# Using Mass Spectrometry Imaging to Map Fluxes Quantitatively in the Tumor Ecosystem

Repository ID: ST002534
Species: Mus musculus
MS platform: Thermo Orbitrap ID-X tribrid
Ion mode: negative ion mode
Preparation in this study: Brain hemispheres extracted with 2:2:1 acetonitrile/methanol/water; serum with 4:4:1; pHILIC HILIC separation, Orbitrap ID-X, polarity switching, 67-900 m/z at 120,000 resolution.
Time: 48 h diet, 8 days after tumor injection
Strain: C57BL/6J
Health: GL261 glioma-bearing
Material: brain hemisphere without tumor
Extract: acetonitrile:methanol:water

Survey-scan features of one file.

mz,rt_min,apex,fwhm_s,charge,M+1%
136.891,3.91,8.4e3,7,-,-
707.677,3.91,6.1e3,24,3,120
142.998,3.91,4.7e3,32,-,-
714.365,3.91,2.5e3,17,3,115
713.368,3.91,2.0e3,22,3,80
716.037,3.91,1.8e3,24,3,108
717.694,3.94,1.5e4,11,3,119
154.036,3.94,8.6e3,7,-,-
135.895,3.94,7.5e3,7,-,-
96.970,3.94,7.3e3,17,-,-
78.706,3.94,4.3e3,19,-,-
78.743,3.94,4.3e3,21,-,-
155.039,3.94,3.7e3,15,-,-
78.781,3.94,2.9e3,17,-,-
78.706,3.94,2.6e3,21,-,-
78.743,3.94,2.5e3,21,-,-
624.787,3.94,2.4e3,19,-,-
127.897,3.94,2.3e3,13,-,-
721.058,3.94,1.8e3,30,3,94
95.980,3.97,2.7e4,26,-,-
108.020,3.97,9.7e3,11,-,-
125.900,3.97,7.7e3,20,-,-
132.868,3.97,6.7e3,8,-,-
125.899,3.97,4.4e3,11,-,-
342.567,3.97,3.4e3,13,-,-
632.298,3.97,3.3e3,11,-,-
716.706,3.97,3.0e3,22,-,-
686.139,3.97,2.4e3,11,-,-
718.051,3.97,2.2e3,9,-,-
152.023,3.97,2.2e3,17,-,-
722.681,3.97,2.0e3,17,-,-
718.717,3.97,1.9e3,21,3,116
78.959,4.00,2.6e4,11,-,-
132.900,4.00,5.1e3,8,-,-
136.862,4.00,2.3e3,28,-,-
108.029,4.00,2.3e3,24,-,-
105.019,4.03,1.8e4,22,-,-
178.072,4.03,6.4e3,13,-,-
92.025,4.03,4.6e3,15,-,-
187.003,4.03,2.4e3,13,-,-
